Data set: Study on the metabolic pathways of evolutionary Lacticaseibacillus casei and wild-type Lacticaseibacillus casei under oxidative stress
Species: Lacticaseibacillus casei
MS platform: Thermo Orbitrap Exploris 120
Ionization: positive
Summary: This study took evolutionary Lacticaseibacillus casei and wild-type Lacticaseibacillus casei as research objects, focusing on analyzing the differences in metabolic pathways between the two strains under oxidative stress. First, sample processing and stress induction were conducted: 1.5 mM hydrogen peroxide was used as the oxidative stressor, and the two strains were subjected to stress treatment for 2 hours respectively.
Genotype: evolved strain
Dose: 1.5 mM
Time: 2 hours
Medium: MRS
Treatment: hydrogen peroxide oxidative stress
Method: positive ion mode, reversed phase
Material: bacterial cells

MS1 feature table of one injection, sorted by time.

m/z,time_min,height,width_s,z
102.1151,0.48,4.3e6,3,-
93.6019,0.48,3.8e6,3,-
85.0886,0.48,3.0e6,3,-
100.5099,0.48,2.3e6,3,-
202.6288,0.49,4.0e6,4,2
91.0269,0.49,2.0e6,1,-
146.1651,0.49,6.6e6,3,1
118.0863,0.49,4.3e6,4,-
308.2180,0.49,3.3e6,3,1
112.0062,0.50,7.7e6,1,-
97.9912,0.50,6.8e6,1,-
272.9416,0.50,3.9e6,3,-
142.5895,0.50,3.5e6,3,-
255.9377,0.50,3.0e6,2,-
125.0378,0.50,4.3e6,3,-
244.9467,0.50,2.1e6,3,-
72.0279,0.51,3.3e6,3,-
266.6579,0.51,3.2e6,4,2
213.6139,0.51,3.1e6,4,-
153.0392,0.51,2.7e6,3,-
207.1107,0.51,2.2e6,3,-
94.5468,0.51,1.0e7,3,-
110.5415,0.51,3.0e6,3,-
169.0458,0.51,2.9e6,3,-
185.1032,0.51,2.8e6,4,2
71.5292,0.51,2.1e6,2,-
71.0291,0.52,1.4e7,2,-
79.0179,0.52,1.3e7,2,-
84.9597,0.52,1.2e7,3,-
109.5215,0.52,8.9e6,3,-
270.9195,0.52,8.9e6,2,-
254.9420,0.52,8.3e6,3,-
295.9685,0.52,8.1e6,3,1
257.9771,0.52,7.9e6,3,1
280.9931,0.52,7.7e6,3,1
102.5527,0.52,7.4e6,3,-
100.0243,0.52,6.1e6,3,-
75.0323,0.52,6.0e6,3,-
82.0191,0.52,5.0e6,2,-
272.9525,0.52,4.8e6,2,1
198.9399,0.52,4.7e6,2,-
216.9506,0.52,4.4e6,3,-
89.5099,0.52,3.8e6,3,-
124.0411,0.52,3.6e6,3,-
246.1323,0.52,3.1e6,3,-
214.9175,0.52,3.1e6,3,-
95.5455,0.52,2.7e6,3,-
195.6209,0.52,2.3e6,4,-
353.9469,0.52,2.0e6,2,1
256.9395,0.52,1.9e6,3,-
83.5170,0.52,9.7e6,3,-
111.0095,0.52,8.8e6,3,1
91.0275,0.52,8.2e6,3,-
103.1229,0.52,6.7e6,2,-
84.0807,0.52,4.7e6,1,-
102.5355,0.52,4.1e6,3,-
149.9528,0.52,3.8e6,3,-
84.0376,0.52,3.4e6,3,-
216.6318,0.52,3.1e6,4,-
139.0179,0.52,2.2e6,3,-
71.5296,0.52,2.1e6,2,-
218.9834,0.52,2.0e6,2,-
139.0979,0.52,2.0e6,4,-
97.9913,0.53,8.6e6,2,-
143.9968,0.53,6.9e6,3,-
112.9668,0.53,6.0e6,3,-
190.9793,0.53,3.8e6,3,-
92.5223,0.53,3.5e6,3,-
133.5842,0.53,3.2e6,2,-
70.5142,0.53,2.9e6,2,-
182.9023,0.53,2.4e6,3,-
158.9722,0.53,2.3e6,3,-
79.0179,0.53,1.4e7,1,-
86.0964,0.53,8.8e6,3,1
234.1448,0.53,6.0e6,2,-
255.9446,0.53,5.0e6,3,-
99.5311,0.53,4.8e6,2,-
77.5003,0.53,3.6e6,3,-
130.4919,0.53,2.8e6,2,-
192.9762,0.53,2.7e6,3,-
91.5423,0.53,2.2e6,3,-
117.5760,0.53,2.2e6,2,-
115.5786,0.53,2.0e6,2,-
262.1507,0.53,2.0e6,2,-
232.1404,0.54,1.5e7,3,1
218.1499,0.54,1.2e7,2,1
213.0982,0.54,9.3e6,2,1
102.5708,0.54,7.6e6,2,-
265.1758,0.54,6.0e6,3,1
248.1604,0.54,5.6e6,2,-
276.1554,0.54,5.6e6,2,-
261.1557,0.54,5.0e6,3,1
114.0606,0.54,4.7e6,2,-
116.5738,0.54,4.4e6,2,-
129.1023,0.54,4.3e6,2,-
129.5761,0.54,4.0e6,2,-
275.1713,0.54,3.9e6,2,-
175.0896,0.54,3.7e6,2,-
107.0527,0.54,3.5e6,2,-
168.0817,0.54,3.4e6,2,-
109.5786,0.54,3.4e6,3,-
243.1088,0.54,3.1e6,2,-
122.5864,0.54,2.9e6,2,-
138.0894,0.54,2.7e6,3,-
278.1348,0.54,2.4e6,3,-
138.5814,0.54,2.3e6,2,-
181.5998,0.54,2.2e6,2,-
124.5839,0.54,2.2e6,2,-
163.1077,0.54,1.4e7,2,1
116.0706,0.54,1.1e7,3,-
121.0684,0.54,5.5e6,2,-
227.1138,0.54,3.6e6,3,-
325.1608,0.54,3.2e6,2,-
262.1399,0.54,3.1e6,2,-
212.1031,0.54,2.9e6,2,-
145.0972,0.54,2.3e6,2,-
148.1102,0.54,2.2e6,2,-
137.0759,0.54,2.2e6,2,-
246.0408,0.54,2.0e6,2,-
295.1500,0.55,9.8e6,2,1
215.0877,0.55,9.5e6,2,1
146.0812,0.55,6.6e6,2,-
231.0653,0.55,5.7e6,2,-
74.0601,0.55,3.9e6,2,-
115.0866,0.55,3.7e6,2,-
365.2759,0.55,3.7e6,5,1
241.1295,0.55,3.3e6,4,-
175.1084,0.55,2.2e6,1,-
243.0938,0.55,2.2e6,1,-
315.1880,0.55,2.1e6,1,-
237.0697,0.55,2.1e6,1,-
122.0577,0.55,2.0e6,3,-
169.0948,0.56,1.5e7,2,1
331.1477,0.56,6.4e6,2,1
359.1649,0.56,3.3e6,2,-
427.1517,0.56,2.7e6,2,-
353.1297,0.56,2.3e6,2,-
185.0895,0.56,2.2e6,2,-
155.0791,0.56,2.1e6,2,-
259.0641,0.56,8.4e6,2,1
178.0587,0.56,7.7e6,3,1
531.0141,0.56,2.8e6,2,-
185.0687,0.56,2.3e6,2,-
193.0349,0.56,2.3e6,2,-
455.1580,0.56,2.3e6,2,-
343.0256,0.57,1.2e7,2,1
327.0517,0.57,1.1e7,2,1
395.0391,0.57,4.8e6,2,-
479.0006,0.57,4.7e6,2,-
463.0266,0.57,3.7e6,2,-
177.0610,0.57,3.1e6,2,-
291.0121,0.57,2.1e6,2,-
275.0381,0.57,6.7e6,2,-
200.0407,0.57,6.1e6,3,-
358.9997,0.57,5.2e6,2,-
411.0130,0.57,5.1e6,2,-
546.9880,0.57,4.0e6,2,-
223.0246,0.57,3.7e6,2,-
494.9747,0.57,3.3e6,2,-
562.9618,0.57,3.0e6,2,-
426.9870,0.57,3.0e6,2,-
194.0327,0.57,2.6e6,3,-
614.9755,0.57,2.4e6,2,-
630.9494,0.57,2.3e6,2,-
698.9366,0.57,2.3e6,2,-
158.9642,0.58,1.3e7,2,-
446.8879,0.58,1.3e7,2,1
530.8494,0.58,8.8e6,2,-
189.1598,0.58,8.0e6,3,1
514.8755,0.58,7.9e6,2,1
362.9266,0.58,7.5e6,2,-
287.0704,0.58,7.4e6,2,1
598.8370,0.58,6.2e6,2,-
430.9139,0.58,5.6e6,2,-
216.0146,0.58,5.3e6,3,-
582.8630,0.58,5.0e6,2,1
507.0067,0.58,4.6e6,2,1
294.9390,0.58,4.6e6,2,-
574.9943,0.58,4.1e6,2,-
666.8245,0.58,4.0e6,2,1
498.9015,0.58,3.4e6,2,-
734.8121,0.58,3.4e6,2,-
423.0453,0.58,3.1e6,2,-
491.0329,0.58,2.8e6,2,-
650.8509,0.58,2.8e6,2,-
750.7861,0.58,2.8e6,2,-
642.9820,0.58,2.5e6,2,-
351.9895,0.58,2.2e6,2,-
559.0205,0.58,2.2e6,2,-
718.8379,0.58,2.2e6,2,-
566.8889,0.58,2.1e6,2,-
766.7602,0.58,2.1e6,1,-
802.7996,0.58,2.0e6,2,-
462.8618,0.58,1.4e7,2,1
274.8734,0.58,1.3e7,2,-
310.9130,0.58,1.2e7,2,1
326.8869,0.58,1.2e7,2,-
202.0686,0.58,1.1e7,4,1
190.9120,0.58,9.1e6,2,-
371.0318,0.58,8.7e6,2,1
478.8359,0.58,8.5e6,2,1
106.9506,0.58,8.2e6,2,-
410.8484,0.58,7.8e6,2,-
303.0443,0.58,7.2e6,2,1
355.0579,0.58,6.8e6,3,1
546.8234,0.58,6.6e6,2,-
179.0904,0.58,5.8e6,3,-
188.1758,0.58,5.5e6,3,-
614.8110,0.58,5.1e6,1,-
342.8609,0.58,5.0e6,2,-
387.0058,0.58,4.9e6,2,1
439.0192,0.58,4.8e6,2,-
590.9681,0.58,4.3e6,2,-
522.9808,0.58,4.0e6,2,1
124.9227,0.58,4.0e6,2,-
682.7985,0.58,3.7e6,2,-
494.8098,0.58,3.5e6,2,-
658.9561,0.58,3.0e6,1,1
454.9932,0.58,2.9e6,2,-
319.0183,0.58,2.8e6,2,-
562.7973,0.58,2.8e6,2,-
276.8713,0.58,2.7e6,2,-
698.7724,0.58,2.4e6,1,-
630.7850,0.58,2.4e6,2,-
426.8223,0.58,2.4e6,2,-
818.7733,0.58,2.4e6,1,-
606.9421,0.58,2.4e6,1,-
674.9299,0.58,2.3e6,1,-
538.9547,0.58,2.0e6,2,-
726.9439,0.58,2.0e6,2,-
218.0426,0.59,7.5e6,3,-
251.0307,0.59,6.0e6,2,-
349.2308,0.59,4.8e6,2,-
371.2127,0.59,3.2e6,3,-
468.8278,0.59,2.3e6,1,-
248.8914,0.59,5.6e6,1,-
332.8530,0.59,4.2e6,1,-
316.8790,0.59,3.9e6,1,-
264.8653,0.59,3.6e6,1,-
271.9521,0.59,3.5e6,1,-
301.9627,0.59,3.0e6,1,-
357.2498,0.59,2.7e6,2,-
232.9174,0.59,2.6e6,1,-
400.8405,0.59,2.4e6,1,-
196.0483,0.59,2.3e6,3,-
359.1535,0.59,2.2e6,2,-
317.9367,0.59,2.2e6,1,-
255.9780,0.59,2.0e6,1,-
285.9889,0.59,1.9e6,1,-
196.8779,0.60,1.4e7,1,-
106.0499,0.60,9.0e6,1,-
265.1118,0.60,5.7e6,2,-
165.9877,0.60,3.9e6,1,-
164.9301,0.60,3.6e6,1,-
212.8518,0.60,3.5e6,1,-
150.0139,0.60,3.0e6,1,-
181.9617,0.60,3.0e6,1,-
333.0341,0.60,2.2e6,1,-
142.9481,0.60,8.4e6,1,-
158.9220,0.60,7.9e6,2,-
192.9986,0.60,6.7e6,1,-
432.2216,0.60,6.1e6,1,-
177.0247,0.60,4.8e6,1,-
174.8961,0.60,3.7e6,1,-
317.0599,0.60,3.6e6,1,-
295.0778,0.60,3.4e6,2,-
178.0086,0.60,3.3e6,1,-
193.9827,0.60,3.1e6,1,-
155.0427,0.61,1.3e7,1,-
219.0265,0.61,1.3e7,1,-
323.0115,0.61,1.1e7,1,-
278.8808,0.61,8.0e6,1,-
262.9069,0.61,6.3e6,1,-
176.1161,0.61,6.0e6,4,-
171.0167,0.61,5.9e6,1,-
246.1812,0.61,5.1e6,2,-
192.0243,0.61,4.3e6,1,-
158.0924,0.61,3.9e6,4,-
303.1775,0.61,3.8e6,1,-
123.5943,0.61,3.7e6,2,-
294.8547,0.61,3.3e6,1,-
207.9982,0.61,3.1e6,1,-
319.1613,0.61,3.0e6,1,-
260.0740,0.61,2.8e6,1,-
189.1347,0.61,2.7e6,2,-
238.0451,0.61,2.7e6,1,-
398.8396,0.61,2.6e6,1,-
246.1562,0.61,2.5e6,3,-
304.1615,0.61,2.4e6,2,-
157.1085,0.61,2.0e6,4,-
290.0846,0.61,1.9e6,1,-
329.1932,0.61,1.4e7,1,-
225.0981,0.61,9.4e6,1,-
274.1872,0.61,9.0e6,2,-
162.0761,0.61,6.2e6,2,-
180.0867,0.61,5.7e6,5,-
290.1458,0.61,5.5e6,1,-
126.0662,0.61,5.0e6,1,-
380.0953,0.61,4.9e6,1,1
188.0351,0.61,4.9e6,1,-
255.1451,0.61,4.6e6,1,-
216.1343,0.61,4.6e6,2,-
244.1655,0.61,4.2e6,3,-
361.1832,0.61,4.1e6,1,-
383.1159,0.61,4.0e6,1,-
191.1138,0.61,3.9e6,2,-
261.1557,0.61,3.7e6,1,-
274.0899,0.61,3.3e6,1,-
224.1127,0.61,3.3e6,1,-
347.1674,0.61,3.1e6,2,-
136.5895,0.61,3.0e6,2,-
233.1244,0.61,2.9e6,1,-
253.1292,0.61,2.9e6,2,-
365.6956,0.61,2.9e6,1,-
290.0012,0.61,2.6e6,1,-
279.1549,0.61,2.5e6,1,-
243.1450,0.61,2.4e6,1,-
318.1295,0.61,2.2e6,1,-
220.0815,0.62,1.3e7,2,-
186.1236,0.62,1.3e7,2,1
268.1026,0.62,1.1e7,2,1
364.1214,0.62,1.1e7,2,1
165.1002,0.62,6.9e6,2,2
238.0920,0.62,5.7e6,2,-
204.0978,0.62,4.7e6,2,-
117.1022,0.62,4.6e6,1,-
689.2111,0.62,4.3e6,2,1
170.0422,0.62,3.9e6,1,-
277.1393,0.62,3.6e6,3,-
112.0505,0.62,3.5e6,2,-
137.5973,0.62,2.9e6,2,-
321.1404,0.62,2.6e6,2,-
325.1605,0.62,2.6e6,3,-
221.0768,0.62,2.5e6,2,-
91.0520,0.62,2.2e6,2,-
132.0655,0.62,1.4e7,2,-
295.1135,0.62,1.1e7,2,1
88.0393,0.62,9.1e6,3,-
184.0726,0.62,7.5e6,3,-
250.0921,0.62,6.3e6,2,1
203.1502,0.62,5.5e6,2,-
116.0342,0.62,5.0e6,3,-
216.0631,0.62,4.2e6,2,-
74.0237,0.62,3.7e6,3,-
376.1460,0.62,2.0e6,3,-
91.0583,0.62,1.5e7,2,-
115.0866,0.62,1.2e7,2,-
248.1128,0.62,1.1e7,3,1
177.0869,0.62,8.1e6,2,-
191.0662,0.62,6.8e6,3,-
207.0975,0.62,3.5e6,2,-
814.2817,0.62,3.4e6,2,1
230.1499,0.62,2.2e6,2,-
216.0864,0.62,2.0e6,3,-
189.0869,0.63,1.1e7,2,-
159.0763,0.63,6.6e6,2,-
282.0870,0.63,4.3e6,3,2
652.2293,0.63,3.9e6,2,1
247.1400,0.63,3.7e6,2,-
270.1181,0.63,2.4e6,2,-
149.0267,0.63,2.4e6,2,-
149.0575,0.63,2.4e6,2,-
235.1651,0.63,1.5e7,2,1
328.1060,0.63,1.4e7,2,1
230.1134,0.63,9.1e6,2,-
229.1294,0.63,6.7e6,2,-
248.0876,0.63,4.5e6,3,-
253.0931,0.63,2.9e6,2,-
239.1136,0.63,2.6e6,2,-
594.2237,0.63,2.3e6,2,-
264.1186,0.63,2.1e6,2,-
335.1559,0.63,2.0e6,2,-
325.1130,0.64,8.4e6,3,1
292.1026,0.64,8.1e6,3,1
88.0757,0.64,7.3e6,3,-
244.1403,0.64,7.1e6,2,-
85.0284,0.64,7.0e6,4,-
264.1076,0.64,5.7e6,3,-
186.6156,0.64,5.0e6,2,2
221.1131,0.64,3.9e6,2,-
271.1511,0.64,2.9e6,2,-
178.0710,0.64,2.3e6,4,-
238.1166,0.64,2.0e6,2,-
203.1026,0.64,9.6e6,2,1
235.0924,0.64,9.2e6,3,1
390.1619,0.64,6.7e6,3,1
193.6234,0.64,5.6e6,2,2
372.2241,0.64,4.9e6,2,-
231.6227,0.64,4.0e6,3,-
603.1534,0.64,3.5e6,3,1
527.1583,0.64,3.2e6,4,1
476.1609,0.64,2.7e6,3,1
290.0757,0.64,2.6e6,3,-
196.0814,0.64,2.3e6,3,-
339.1397,0.64,2.2e6,2,-
198.0971,0.64,1.9e6,3,-
303.2028,0.64,1.9e6,2,-
490.1767,0.65,8.1e6,3,-
432.1711,0.65,6.3e6,3,1
187.0713,0.65,5.9e6,2,-
